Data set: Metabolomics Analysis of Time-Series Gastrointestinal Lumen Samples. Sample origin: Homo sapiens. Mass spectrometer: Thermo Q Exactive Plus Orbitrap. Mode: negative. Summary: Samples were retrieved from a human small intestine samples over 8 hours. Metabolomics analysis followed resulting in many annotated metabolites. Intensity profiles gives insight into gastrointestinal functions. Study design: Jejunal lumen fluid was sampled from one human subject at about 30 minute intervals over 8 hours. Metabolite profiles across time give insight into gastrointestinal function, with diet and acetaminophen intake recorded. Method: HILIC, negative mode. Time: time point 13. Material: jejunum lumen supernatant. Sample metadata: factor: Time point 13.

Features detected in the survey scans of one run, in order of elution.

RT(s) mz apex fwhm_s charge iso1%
89 236.006 5.4e5 2 - -
89 290.102 4.3e5 3 - -
89 132.866 3.6e5 10 - -
89 197.044 2.5e5 3 - -
89 109.064 1.4e5 3 - -
90 79.956 7.2e5 2 - -
90 660.068 4.5e5 2 - -
90 506.089 4.5e5 2 - -
90 207.029 2.3e5 2 - -
90 178.049 2.2e5 2 - -
90 165.018 1.8e5 2 - -
90 297.999 1.2e5 2 - -
90 138.054 6.7e5 2 - -
90 347.043 6.0e5 2 - -
90 191.000 5.8e5 2 - -
90 96.958 5.2e5 2 - -
90 427.177 4.7e5 2 - -
90 499.308 4.6e5 2 - -
90 211.060 4.4e5 3 - -
90 107.036 4.3e5 2 - -
90 389.090 3.8e5 3 - -
90 243.086 3.2e5 2 - -
90 520.057 3.1e5 2 - -
90 252.511 3.0e5 2 - -
90 240.086 2.7e5 2 - -
90 221.080 2.5e5 4 - -
90 196.024 2.5e5 1 - -
90 239.055 2.4e5 4 - -
90 171.028 2.4e5 3 - -
90 188.985 2.4e5 1 - -
90 62.752 2.1e5 2 - -
90 259.081 2.0e5 2 - -
90 341.032 1.9e5 1 - -
90 107.262 1.8e5 2 - -
90 247.060 1.8e5 2 - -
90 225.076 1.6e5 9 - -
90 182.044 1.5e5 2 - -
90 322.038 1.4e5 2 - -
90 417.048 1.3e5 2 - -
90 457.025 7.8e5 2 - -
90 153.054 7.5e5 1 - -
90 185.080 7.0e5 2 - -
90 300.139 4.8e5 2 - -
90 307.081 4.5e5 5 1 12
90 453.084 4.5e5 1 - -
90 267.086 4.3e5 2 - -
90 210.076 3.9e5 1 - -
90 257.066 3.0e5 3 - -
90 281.065 2.7e5 2 - -
90 441.284 2.7e5 1 - -
90 293.065 2.6e5 3 - -
90 268.118 2.4e5 2 - -
90 207.065 2.3e5 5 - -
90 279.086 2.2e5 4 - -
90 319.081 2.2e5 2 - -
90 242.011 2.2e5 2 - -
90 291.086 2.0e5 8 - -
90 495.331 2.0e5 2 - -
90 211.096 1.9e5 2 - -
90 195.065 1.9e5 2 - -
90 321.096 1.8e5 4 - -
90 277.070 1.8e5 4 - -
90 265.070 1.7e5 8 - -
90 159.065 1.7e5 2 - -
90 241.070 1.7e5 2 - -
90 208.060 1.7e5 2 - -
90 467.299 1.7e5 2 - -
90 205.049 1.6e5 3 - -
90 309.097 1.5e5 2 - -
90 177.039 1.5e5 2 - -
90 317.102 1.4e5 3 - -
90 493.315 1.4e5 2 - -
90 281.102 1.4e5 2 - -
90 513.286 1.3e5 2 - -
90 265.107 1.3e5 3 - -
90 255.086 1.1e5 3 - -
91 255.113 6.1e5 3 - -
91 331.128 5.8e5 2 - -
91 551.302 5.1e5 2 1 32
91 515.302 3.9e5 2 1 20
91 289.070 3.7e5 2 - -
91 135.043 3.2e5 3 - -
91 413.198 3.2e5 2 - -
91 197.080 3.1e5 3 - -
91 329.113 2.7e5 2 - -
91 218.995 2.5e5 2 - -
91 171.065 2.4e5 2 - -
91 329.102 2.4e5 2 - -
91 385.167 2.0e5 2 - -
91 220.060 1.9e5 2 - -
91 483.294 1.6e5 2 - -
91 305.102 1.6e5 2 - -
91 239.996 1.5e5 3 - -
91 333.097 1.3e5 3 - -
91 303.071 1.2e5 2 - -
91 345.097 1.2e5 3 - -
91 335.112 1.1e5 4 - -
91 375.107 1.1e5 3 - -
91 259.060 1.1e5 6 - -
91 275.055 9.6e4 6 - -
91 231.930 7.6e5 11 - -
91 193.049 3.9e5 3 - -
91 65.013 3.0e5 11 - -
91 187.940 2.5e5 6 - -
91 253.133 2.1e5 2 - -
91 415.178 2.0e5 2 - -
91 389.122 1.2e5 2 - -
91 231.050 9.8e4 2 - -
92 415.214 1.9e5 2 - -
92 254.012 1.0e5 1 - -
92 281.138 1.2e5 2 - -
93 61.987 4.9e5 3 - -
93 313.118 1.4e5 5 - -
93 465.102 2.7e5 4 1 23
93 116.927 2.0e5 3 - -
94 89.023 3.3e5 8 - -
94 199.027 2.1e5 2 - -
94 169.832 1.0e5 5 - -
94 84.007 9.7e4 10 - -
94 351.092 1.0e5 3 - -
95 223.023 1.3e5 5 1 14
95 392.097 1.6e5 3 1 22
95 269.946 9.4e4 9 - -
95 200.091 9.8e4 6 - -
95 160.934 9.6e4 5 - -
95 113.023 7.0e5 3 1 5
95 115.919 5.2e5 2 - -
95 144.922 5.0e5 2 - -
95 134.893 1.9e5 6 - -
96 201.039 3.6e5 2 1 10
96 161.044 3.3e5 3 1 8
96 207.050 2.6e5 2 1 11
96 101.932 2.1e5 6 1 5
96 140.984 9.3e4 19 - -
96 115.919 5.3e5 5 - -
96 111.043 2.8e5 2 - -
96 311.167 9.6e4 10 - -
97 257.077 3.0e5 3 1 12
97 213.039 3.0e5 3 1 11
97 117.054 2.6e5 1 - -
97 212.055 1.9e5 3 1 10
98 333.027 2.3e5 4 1 14
98 417.084 1.1e5 5 1 13
98 260.986 7.9e5 8 - -
98 111.043 4.1e5 2 - -
98 410.999 1.4e5 6 - -
99 117.054 3.9e5 4 1 7
99 138.054 1.3e5 5 - -
99 129.010 1.1e5 4 - -
99 111.043 4.1e5 4 - -
99 173.044 2.1e5 3 - -
99 64.747 2.0e5 8 - -
99 564.046 1.7e5 5 - -
99 111.007 1.3e5 18 - -
99 321.027 9.8e4 4 - -
99 86.031 4.9e5 3 - -
99 185.080 1.7e5 6 1 12
99 64.748 1.1e5 8 - -
99 219.050 2.4e5 3 1 5
99 192.980 1.3e5 3 - -
100 153.054 2.9e5 6 - -
100 261.990 9.4e4 8 - -
100 281.027 2.5e5 4 1 8
101 269.066 1.6e5 6 - -
101 86.031 7.4e5 5 - -
101 173.080 4.9e5 5 1 9
101 259.068 1.0e5 4 - -
102 244.003 2.8e5 5 2 19
102 297.144 1.1e5 17 - -
102 430.051 1.0e5 5 - -
102 100.932 7.3e5 4 - -
102 186.076 1.9e5 12 - -
103 429.048 4.2e5 8 - -
103 506.089 2.4e5 4 1 25
103 145.049 1.8e5 3 - -
103 150.054 4.3e5 4 1 11
103 461.031 2.1e5 3 1 22
103 382.020 1.3e5 5 - -
103 283.129 1.3e5 6 - -
103 483.013 9.6e4 3 - -
103 117.006 1.7e5 10 - -
103 124.990 1.0e5 3 - -
104 171.028 3.3e5 5 - -
104 153.029 1.6e5 3 - -
105 258.007 6.5e5 4 - -
105 191.000 1.5e5 2 - -
105 114.997 1.1e5 5 - -
105 65.013 3.0e5 12 - -
105 186.112 1.3e5 4 - -
105 72.016 1.0e5 10 - -
105 82.952 9.8e4 3 - -
106 139.005 6.0e5 3 - -
106 115.006 1.1e5 6 - -
107 281.027 5.2e5 3 1 11
107 228.943 3.7e5 4 - -
107 465.102 2.6e5 5 - -
107 184.060 2.3e5 5 - -
107 257.077 3.9e5 3 1 11
107 317.086 1.5e5 3 - -
107 267.011 1.5e5 5 - -
107 222.990 1.4e5 4 - -
108 287.022 6.2e5 5 - -
108 266.017 1.0e5 6 - -
109 103.038 2.9e5 1 1 5
109 251.011 2.3e5 8 2 28
109 214.928 1.2e5 10 - -
109 287.523 1.8e5 5 - -
109 234.076 1.2e5 6 - -
109 293.065 4.0e5 7 1 14
109 274.092 1.8e5 2 - -
109 173.019 1.4e5 3 - -
109 451.086 1.1e5 5 - -
110 159.065 6.8e5 6 1 8
110 199.071 3.4e5 5 - -
111 165.018 7.6e5 8 1 9
111 220.060 5.7e5 5 1 14
111 269.066 2.2e5 4 1 14
111 315.071 1.4e5 4 - -
111 211.082 3.0e5 15 - -
111 121.028 2.1e5 9 1 10
112 144.922 4.7e5 5 - -
112 137.034 3.7e5 6 1 11
112 65.013 2.4e5 7 - -
113 281.065 1.2e5 8 - -
113 169.049 2.4e5 6 - -
114 115.919 5.8e5 3 - -
114 178.049 1.6e5 13 - -
114 259.081 1.1e5 3 - -
114 137.059 1.1e5 14 - -
114 89.023 4.1e5 9 - -
114 201.039 2.7e5 4 1 9
115 239.055 1.7e5 19 - -
116 259.009 1.3e5 9 2 25
117 115.919 6.2e5 3 - -
117 144.922 5.2e5 4 - -
117 180.032 4.9e5 6 1 5
117 193.049 3.8e5 11 - -
117 275.011 2.0e5 9 1 12
117 205.049 1.5e5 11 1 13
117 132.866 2.9e5 8 - -
118 101.932 2.5e5 9 - -
118 113.023 1.5e5 5 - -
118 167.835 1.1e5 18 - -
118 169.832 1.4e5 15 - -
118 68.251 1.2e5 10 - -
118 289.071 1.0e5 21 - -
118 91.002 7.9e5 2 - -
118 190.049 1.9e5 7 - -
118 160.934 9.8e4 19 - -
119 211.018 7.8e5 10 1 9
119 286.038 2.8e5 7 1 13
119 93.033 1.5e5 10 - -
119 252.050 9.3e4 5 - -
119 144.922 6.3e5 4 - -
119 103.038 4.8e5 2 - -
119 101.932 3.3e5 8 - -
119 111.043 1.3e5 12 - -
119 561.326 1.2e5 9 - -
119 113.023 2.1e5 5 - -
119 185.055 1.5e5 3 - -
120 258.019 4.9e5 17 - -
120 158.081 1.3e5 4 - -
120 115.919 6.2e5 2 - -
120 207.028 3.5e5 5 1 11
120 225.039 2.5e5 7 - -
121 116.927 3.0e5 31 - -
121 171.011 2.5e5 8 1 12
121 110.956 2.4e5 2 - -
121 155.033 1.9e5 10 - -
121 172.096 1.6e5 8 - -
121 207.065 1.3e5 16 - -
121 200.055 1.0e5 4 - -
121 187.060 6.0e5 11 - -
122 155.070 3.8e5 5 1 11
122 272.022 1.8e5 6 - -
122 271.165 3.7e5 4 1 15
122 237.075 3.6e5 14 1 14
122 225.025 1.7e5 22 - -
122 407.279 1.5e5 7 1 27
122 379.128 1.5e5 10 - -
122 157.049 1.4e5 24 - -
122 303.086 1.4e5 8 1 20
122 96.958 1.3e5 26 - -
122 293.087 1.3e5 4 - -
122 211.046 1.3e5 6 - -
122 201.021 1.1e5 10 - -
122 211.071 9.3e4 3 - -
123 432.310 3.6e5 12 1 34
123 84.007 2.0e5 15 - -
123 258.521 1.1e5 18 - -
123 171.065 7.0e5 4 1 9
124 115.919 6.7e5 3 - -
124 112.984 4.3e5 39 - -
124 110.956 3.6e5 8 - -
124 184.060 2.3e5 6 1 9
124 210.024 1.8e5 10 - -
124 198.076 1.4e5 5 - -
125 169.085 1.6e5 6 1 15
125 157.031 1.1e5 11 - -
126 144.922 6.1e5 5 - -
126 140.984 1.0e5 33 - -
126 197.044 1.4e5 16 - -
127 115.919 6.3e5 2 - -
127 101.932 2.9e5 23 - -
127 270.007 1.2e5 5 1 16
127 144.922 5.6e5 10 - -
127 195.065 1.6e5 17 - -
127 243.123 1.7e5 6 1 15
128 135.043 4.4e5 26 1 11
128 117.054 2.6e5 5 - -
128 127.038 1.0e5 10 - -
128 115.919 6.4e5 2 - -
128 125.023 1.6e5 5 - -
128 245.102 1.2e5 4 1 13
128 197.080 1.2e5 6 - -
130 65.013 2.4e5 13 - -
130 167.070 1.1e5 4 - -
130 204.980 4.1e5 7 1 7
130 187.096 3.5e5 4 1 10
130 172.096 3.0e5 6 - -
130 201.075 2.3e5 10 - -
130 461.074 1.4e5 11 1 20
131 209.067 2.5e5 5 1 8
131 141.054 1.6e5 5 - -
131 146.964 5.3e5 3 - -
132 168.029 1.7e5 7 1 10
132 129.018 7.5e5 2 - -
132 242.029 1.6e5 10 1 21
133 243.898 5.0e5 9 - -
133 223.871 1.2e5 9 - -
133 146.964 6.4e5 2 - -
133 253.071 4.8e5 11 - -
133 398.071 2.8e5 10 1 25
133 183.065 2.3e5 28 - -
133 166.049 2.0e5 9 - -
133 503.031 1.9e5 5 1 20
133 275.022 1.9e5 11 1 12
133 245.894 1.8e5 10 - -
133 301.012 1.7e5 6 - -
133 293.102 1.1e5 6 - -
133 242.066 1.1e5 10 - -
134 252.008 1.2e5 8 2 32
134 113.023 2.4e5 5 - -
134 134.893 4.6e5 12 - -
134 136.890 1.4e5 12 - -
134 204.065 1.0e5 13 - -
135 248.892 1.1e5 8 - -
136 241.034 2.3e5 11 1 14
137 241.898 1.0e5 9 - -
137 161.912 2.1e5 8 - -
137 63.991 1.7e5 3 - -
138 248.921 3.3e5 12 - -
138 221.873 1.7e5 9 - -
138 146.964 6.4e5 7 - -
138 227.996 4.4e5 6 1 10
138 180.032 2.9e5 6 - -
138 180.065 2.3e5 10 - -
138 288.057 1.6e5 4 - -
138 144.922 5.1e5 5 - -
138 239.091 1.2e5 22 - -
139 197.067 2.3e5 5 1 11
139 213.039 1.6e5 7 1 15
139 226.059 1.1e5 6 - -
139 249.006 1.2e5 15 - -
139 153.054 1.0e5 5 - -
140 144.065 5.5e5 4 1 7
140 215.055 1.5e5 12 - -
140 115.919 6.2e5 2 - -
141 207.050 7.0e5 6 1 9
141 447.058 5.1e5 6 1 20
141 216.980 2.6e5 5 1 7
141 286.038 1.4e5 6 - -
142 65.013 2.5e5 17 - -
142 236.040 1.5e5 4 - -
142 273.006 4.2e5 12 - -
142 243.050 9.5e4 9 - -
143 144.922 5.4e5 3 - -
143 155.033 2.0e5 6 - -
143 138.054 1.7e5 6 - -
143 89.023 6.7e5 3 1 4
144 115.919 7.2e5 3 - -
144 129.018 4.2e5 6 - -
144 158.044 4.0e5 9 1 8
144 377.069 3.1e5 7 1 18
144 114.054 2.5e5 8 - -
144 170.044 1.8e5 4 - -
144 209.021 3.3e5 6 1 10
144 228.008 2.9e5 7 - -
144 147.028 2.4e5 5 - -
144 99.043 1.5e5 7 - -
145 211.018 1.1e5 6 - -
145 115.919 7.7e5 5 - -
145 227.055 4.4e5 5 1 12
146 211.046 2.3e5 7 1 10
146 193.034 1.3e5 7 - -
147 185.044 5.7e5 5 1 8
147 144.922 5.5e5 4 - -
147 127.038 1.8e5 5 - -
147 141.018 1.5e5 9 - -
147 471.240 1.2e5 25 1 27
